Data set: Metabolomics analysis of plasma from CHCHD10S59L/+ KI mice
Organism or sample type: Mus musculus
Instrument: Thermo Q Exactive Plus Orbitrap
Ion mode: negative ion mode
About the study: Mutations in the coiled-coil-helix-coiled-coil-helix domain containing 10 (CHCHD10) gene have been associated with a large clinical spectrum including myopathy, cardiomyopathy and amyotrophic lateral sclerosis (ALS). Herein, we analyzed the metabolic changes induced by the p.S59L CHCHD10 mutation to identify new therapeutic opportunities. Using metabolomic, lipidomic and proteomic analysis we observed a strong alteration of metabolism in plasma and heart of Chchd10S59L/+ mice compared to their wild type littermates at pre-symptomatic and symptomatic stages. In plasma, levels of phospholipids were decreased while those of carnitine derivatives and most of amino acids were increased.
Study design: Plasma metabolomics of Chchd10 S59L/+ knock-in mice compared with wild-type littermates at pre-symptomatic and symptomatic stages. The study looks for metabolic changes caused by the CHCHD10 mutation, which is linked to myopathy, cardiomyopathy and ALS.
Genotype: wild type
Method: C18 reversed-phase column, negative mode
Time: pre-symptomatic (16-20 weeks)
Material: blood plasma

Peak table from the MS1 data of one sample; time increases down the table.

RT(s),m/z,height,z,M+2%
668,225.113,7.9e5,1,-
668,367.261,5.1e5,1,-
668,327.182,3.5e5,-,-
668,636.317,2.6e5,-,-
668,276.092,2.0e5,-,-
669,115.907,1.7e5,-,-
669,173.118,8.4e5,-,-
669,191.107,2.8e5,-,-
669,254.176,1.9e5,-,-
669,241.106,1.5e5,-,-
669,427.282,5.3e5,1,-
669,439.283,2.9e5,1,-
669,411.076,2.9e5,1,-
669,285.171,2.4e5,1,-
669,429.177,1.9e5,-,-
669,319.114,8.2e5,1,-
669,387.102,3.1e5,-,-
669,313.098,2.8e5,-,-
669,369.193,1.6e5,-,-
670,214.145,7.7e5,1,-
670,395.206,4.8e5,1,-
670,118.926,3.2e5,-,-
670,171.102,3.0e5,-,-
670,387.243,2.7e5,1,-
670,357.204,2.0e5,-,-
670,381.085,1.6e5,-,-
670,345.229,3.0e5,1,-
671,483.218,6.7e5,-,-
671,554.382,3.1e5,1,-
671,287.187,2.8e5,-,-
671,533.197,2.1e5,-,-
671,391.136,1.5e5,-,-
671,117.918,7.4e5,-,-
671,323.148,6.0e5,1,-
671,512.371,2.7e5,1,-
671,284.187,2.1e5,-,-
671,640.328,1.9e5,-,-
671,459.192,1.6e5,-,-
671,327.229,5.4e5,1,-
671,465.209,5.3e5,1,-
671,608.302,2.9e5,-,-
671,522.356,9.5e5,1,7
672,118.926,3.3e5,-,-
672,610.301,1.8e5,1,-
672,352.213,2.5e5,-,-
672,393.277,1.9e5,1,-
672,270.208,2.3e5,-,-
673,331.192,4.2e5,1,-
673,253.145,3.4e5,1,-
673,255.122,2.6e5,-,-
673,258.172,2.0e5,-,-
673,187.133,8.5e5,1,-
673,199.043,5.4e5,1,-
673,388.271,4.5e5,-,-
673,342.229,3.4e5,1,-
673,484.220,2.2e5,-,-
674,351.266,1.7e5,-,-
674,197.118,3.5e5,-,-
674,329.177,1.6e5,-,-
675,117.918,7.9e5,-,-
675,316.185,1.6e5,-,-
675,333.169,2.9e5,1,-
675,372.240,1.0e6,1,-
675,325.203,8.4e5,1,-
675,259.192,5.3e5,1,-
675,353.198,4.8e5,1,-
675,488.239,4.5e5,1,-
675,410.222,3.4e5,1,23
675,393.191,2.4e5,-,-
675,241.145,2.4e5,-,-
675,183.102,2.0e5,-,-
675,287.151,1.9e5,-,-
675,307.192,1.8e5,-,-
675,317.197,1.6e5,-,-
676,399.203,4.7e5,1,-
676,393.240,2.3e5,1,-
676,213.149,7.3e5,1,-
676,354.229,9.5e5,1,-
676,318.172,1.8e5,-,-
676,292.229,1.6e5,-,-
677,211.134,5.4e5,1,-
677,359.264,3.1e5,-,-
677,283.153,6.8e5,1,-
677,185.118,2.9e5,-,-
677,352.213,2.6e5,1,-
677,351.141,2.4e5,1,-
677,237.150,2.7e5,-,-
678,289.203,3.8e5,1,-
678,443.157,2.0e5,-,-
678,227.129,7.6e5,1,-
678,199.134,4.7e5,1,-
678,118.926,3.1e5,-,-
678,363.219,2.0e5,-,-
678,270.172,2.0e5,-,-
678,324.181,1.7e5,-,-
678,376.271,2.4e5,-,-
679,307.117,8.4e5,1,-
679,154.063,1.7e5,-,-
680,409.272,3.6e5,-,-
680,375.104,2.3e5,-,-
680,306.208,1.5e5,-,-
680,190.928,4.4e5,-,-
680,228.160,3.4e5,-,-
680,326.904,1.7e5,-,-
680,225.113,2.0e5,-,-
681,374.255,8.8e5,1,-
681,282.172,1.6e5,-,-
681,405.151,8.1e5,1,14
681,399.134,2.3e5,1,-
681,307.203,2.3e5,-,-
681,313.203,1.7e5,-,-
682,145.050,4.8e5,-,-
682,473.139,2.7e5,1,-
682,314.198,2.1e5,-,-
682,338.234,1.7e5,-,-
682,242.140,4.7e5,1,-
682,329.152,4.3e5,-,-
682,243.124,1.6e5,-,-
682,497.139,6.9e5,1,-
682,423.135,6.0e5,1,-
682,491.122,3.6e5,-,-
682,609.342,3.1e5,1,-
682,376.099,2.2e5,-,-
682,235.134,1.8e5,-,-
682,433.094,1.7e5,-,-
683,587.360,5.1e5,1,-
683,393.102,4.8e5,1,-
683,118.926,3.4e5,-,-
683,351.218,2.5e5,-,-
683,633.114,1.6e5,-,-
683,309.171,6.0e5,1,-
683,351.135,3.0e5,1,44
683,565.127,2.9e5,-,-
683,559.110,1.9e5,-,-
683,399.203,5.0e5,1,-
683,341.198,3.7e5,-,-
683,259.192,8.6e5,1,-
683,316.156,2.7e5,-,-
683,327.180,1.7e5,-,-
684,359.208,2.5e5,-,-
684,296.187,2.8e5,-,-
684,179.107,1.7e5,-,-
684,323.223,4.8e5,1,-
685,117.918,7.8e5,-,-
685,329.245,4.5e5,1,-
685,271.192,2.1e5,-,-
685,497.233,2.6e5,1,-
685,344.245,4.9e5,1,-
685,340.213,2.5e5,-,-
685,634.301,2.2e5,-,-
686,292.154,2.2e5,-,-
686,732.297,3.2e5,1,-
686,279.122,2.0e5,-,-
686,114.989,1.7e5,-,-
686,285.165,1.6e5,-,-
686,299.187,9.6e5,1,-
686,664.310,8.6e5,1,11
686,357.248,7.7e5,-,-
686,349.181,2.3e5,-,-
686,346.216,2.1e5,-,-
686,269.176,1.6e5,-,-
687,211.134,8.5e5,1,-
687,230.986,2.5e5,-,-
687,584.277,1.8e5,-,-
687,730.282,3.9e5,1,-
687,662.294,1.0e6,1,-
688,331.215,3.0e5,-,-
688,324.219,2.7e5,1,-
688,256.903,8.8e5,-,-
688,267.161,5.9e5,-,-
688,118.926,3.3e5,-,-
688,258.900,3.1e5,-,-
688,342.229,2.4e5,1,-
689,254.906,8.0e5,-,-
689,225.150,2.2e5,-,-
689,117.918,8.1e5,-,-
689,401.117,4.1e5,1,-
689,327.113,3.2e5,-,-
690,333.130,1.0e6,1,-
690,395.101,2.4e5,-,-
690,497.234,1.9e5,1,-
690,626.332,1.7e5,-,-
690,469.105,1.7e5,-,-
690,347.185,3.7e5,1,-
690,284.224,2.7e5,-,-
690,268.192,1.8e5,-,-
691,353.234,3.4e5,1,-
691,394.891,1.9e5,-,-
691,270.172,2.7e5,1,-
691,395.292,9.9e5,1,-
691,463.280,1.5e5,-,-
692,309.208,8.9e5,1,-
692,377.195,2.1e5,-,-
692,255.161,4.7e5,1,-
692,405.266,1.6e5,-,-
692,242.082,1.5e5,-,-
693,114.933,5.7e5,-,-
693,240.161,2.0e5,-,-
694,416.375,4.3e5,1,-
694,431.230,1.8e5,-,-
